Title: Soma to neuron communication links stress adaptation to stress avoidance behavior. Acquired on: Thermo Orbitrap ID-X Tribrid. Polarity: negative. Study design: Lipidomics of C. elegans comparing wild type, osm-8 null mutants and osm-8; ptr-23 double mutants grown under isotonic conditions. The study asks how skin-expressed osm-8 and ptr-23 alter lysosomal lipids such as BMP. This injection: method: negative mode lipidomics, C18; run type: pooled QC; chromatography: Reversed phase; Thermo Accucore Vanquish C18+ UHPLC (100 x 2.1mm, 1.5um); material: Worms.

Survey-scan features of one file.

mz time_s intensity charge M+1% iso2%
889.5342 440 7.4e4 1 59 -
561.3279 440 5.3e4 - - -
862.5151 440 4.9e4 - - -
429.3218 440 4.4e4 - - -
855.5018 441 2.8e5 1 46 -
601.5046 441 8.1e4 - - -
314.0098 441 5.9e4 - - -
1050.5653 441 4.5e4 - - -
414.3588 443 1.0e5 - - -
583.1889 443 6.8e4 - - -
575.2707 443 5.0e4 - - -
457.4259 444 2.2e5 - - -
801.4703 444 9.0e4 - - -
963.5201 444 8.6e4 - - -
892.5307 447 1.6e5 1 54 -
758.5334 447 1.3e5 - - -
760.5128 447 1.1e5 1 34 -
583.4581 447 5.4e4 - - -
813.5029 447 4.3e4 - - -
748.5127 449 4.9e4 - - -
321.1918 449 4.9e4 - - -
589.2863 450 5.6e4 - - -
918.5468 452 2.0e5 1 51 -
720.4604 452 1.9e5 1 47 -
476.2581 453 4.4e4 - - -
812.5229 455 1.3e5 - - -
601.5049 455 1.1e5 - - -
806.4971 455 7.2e4 - - -
559.3122 455 6.6e4 - - -
409.3320 455 5.1e4 - - -
573.2914 455 5.0e4 - - -
478.2373 455 4.7e4 - - -
757.4806 456 3.1e5 - - -
910.5803 458 6.7e4 - - -
786.5285 460 2.7e5 - - -
872.5440 460 1.1e5 1 63 -
756.5173 460 8.0e4 - - -
573.3279 460 4.9e4 - - -
290.1325 460 4.6e4 - - -
295.1549 460 4.4e4 - - -
968.5623 461 2.8e5 1 59 20
763.4549 461 8.3e4 - - -
393.2127 461 5.8e4 - - -
589.3229 461 5.8e4 - - -
520.2842 461 5.4e4 - - -
261.1706 461 5.3e4 - - -
409.2957 461 4.9e4 - - -
453.3583 461 4.9e4 - - -
415.3062 461 4.5e4 - - -
511.4002 461 4.4e4 - - -
375.2385 463 7.5e4 - - -
258.1063 463 5.6e4 - - -
758.5339 464 1.5e5 1 39 -
764.4863 464 1.0e5 - - -
471.3326 464 4.3e4 - - -
563.3071 466 4.9e4 - - -
881.5165 466 4.5e4 - - -
711.4473 467 2.6e5 1 39 -
790.5020 467 2.1e5 1 49 -
780.5181 467 9.5e4 - - -
866.4949 467 7.2e4 - - -
912.5747 469 1.1e5 - - -
591.3022 469 6.7e4 - - -
748.5128 469 5.1e4 - - -
455.3739 472 3.3e5 1 29 -
509.2601 472 4.4e4 - - -
549.2551 473 4.9e4 - - -
1026.5651 473 4.5e4 - - -
719.4652 475 3.5e5 1 52 -
850.5596 475 3.2e5 1 50 19
733.4814 475 1.2e5 - - -
865.5344 475 9.0e4 - - -
944.5618 476 3.5e5 1 52 19
737.4634 476 1.2e5 1 59 -
762.5069 476 1.2e5 1 38 -
561.2916 476 8.0e4 - - -
575.3073 476 8.0e4 - - -
325.2747 476 6.3e4 - - -
499.2546 476 5.9e4 - - -
409.3320 476 5.0e4 - - -
551.2707 476 4.6e4 - - -
474.2860 476 4.4e4 - - -
812.5226 478 2.0e5 1 43 -
869.5170 478 1.4e5 - - -
517.3017 478 1.0e5 - - -
589.2865 478 6.3e4 - - -
537.4885 478 5.4e4 - - -
427.3426 478 5.0e4 - - -
353.3422 478 4.9e4 - - -
331.2126 478 4.8e4 - - -
281.1758 478 4.7e4 - - -
874.5591 479 1.3e5 - - -
503.2860 479 1.1e5 - - -
413.3269 479 6.2e4 - - -
397.2956 479 6.0e4 - - -
467.3377 479 5.4e4 - - -
411.2749 479 5.0e4 - - -
559.3486 479 5.0e4 - - -
373.2593 479 4.6e4 - - -
405.2491 479 4.6e4 - - -
543.3173 479 4.6e4 - - -
848.5437 481 1.8e5 1 56 -
429.2127 481 1.5e5 - - -
664.2921 481 1.4e5 - - -
446.2474 481 6.9e4 - - -
431.2647 481 6.6e4 - - -
391.2334 481 5.7e4 - - -
353.1603 481 5.6e4 - - -
357.2644 481 5.4e4 - - -
543.2809 481 5.2e4 - - -
513.3429 481 4.3e4 - - -
507.4780 482 1.2e5 - - -
461.2754 482 1.1e5 - - -
531.2810 482 9.8e4 - - -
696.4603 482 9.0e4 - - -
483.3325 482 5.1e4 - - -
485.3116 482 4.9e4 - - -
382.3404 482 4.8e4 - - -
416.2369 482 4.8e4 - - -
273.9786 484 5.6e4 - - -
774.5282 485 3.5e5 1 43 -
473.2747 485 9.5e4 - - -
353.3058 485 6.7e4 - - -
443.3011 485 6.4e4 - - -
439.3426 485 5.4e4 - - -
827.5185 485 5.3e4 - - -
557.2967 485 4.9e4 - - -
587.3071 485 4.4e4 - - -
439.3789 487 2.8e5 1 29 -
810.5281 487 8.9e4 1 77 -
413.2542 487 7.1e4 - - -
906.5465 488 2.1e5 1 57 -
734.4757 488 2.1e5 1 45 -
505.2652 488 1.2e5 - - -
448.2266 488 5.0e4 - - -
401.2905 488 4.5e4 - - -
784.4916 490 3.3e5 1 52 -
393.2984 490 2.4e5 - - -
684.4601 490 9.6e4 - - -
894.5470 490 8.4e4 - - -
507.2445 490 5.9e4 - - -
465.2338 490 5.7e4 - - -
763.5597 491 1.1e5 - - -
274.1013 491 5.6e4 - - -
289.9926 493 4.6e4 - - -
777.4704 495 3.4e5 1 46 -
305.1241 495 4.7e4 - - -
301.0927 495 4.5e4 - - -
519.4027 495 4.4e4 - - -
439.4153 496 3.1e5 1 32 -
895.5319 496 6.4e4 1 79 -
821.5888 498 2.4e5 1 48 -
760.4913 498 1.9e5 - - -
920.5622 498 1.4e5 1 63 -
722.4760 498 1.3e5 1 55 -
933.5659 498 5.3e4 - - -
509.2602 498 4.4e4 - - -
491.2131 498 4.4e4 - - -
802.5504 499 1.4e5 - - -
710.4758 499 6.6e4 - - -
769.5016 499 6.3e4 - - -
882.5468 499 5.7e4 - - -
759.5985 501 2.2e5 1 44 -
778.5017 501 1.8e5 1 41 -
759.4976 502 7.2e4 - - -
284.1220 502 4.3e4 - - -
781.5019 504 1.1e5 - - -
605.3177 504 4.9e4 - - -
750.5072 505 3.9e5 1 42 -
707.4651 505 1.4e5 1 46 -
876.5752 505 1.3e5 1 55 -
271.2278 505 9.6e4 - - -
891.5500 505 6.8e4 1 59 -
695.4648 505 5.7e4 - - -
970.5776 507 2.9e5 1 57 18
684.4601 507 2.6e5 1 44 -
577.2329 507 2.6e5 1 37 20
637.2540 507 1.6e5 1 35 -
874.5592 507 1.1e5 1 58 -
519.3172 507 7.5e4 - - -
782.3717 507 5.2e4 - - -
353.3058 507 5.1e4 - - -
416.2005 507 4.7e4 - - -
503.2130 507 4.3e4 - - -
792.5181 508 5.1e4 - - -
559.3488 508 4.4e4 - - -
762.5282 510 3.0e5 1 42 -
405.2491 510 4.7e4 - - -
409.2956 510 4.6e4 - - -
402.2212 510 4.4e4 - - -
313.0784 511 2.0e5 - - -
758.5334 511 1.6e5 1 43 -
297.0471 511 8.4e4 - - -
888.5172 511 6.0e4 - - -
483.3325 511 5.1e4 - - -
427.3425 511 4.8e4 - - -
453.3584 511 4.7e4 - - -
864.5309 511 4.6e4 - - -
795.5173 513 8.2e4 - - -
337.3110 513 6.1e4 - - -
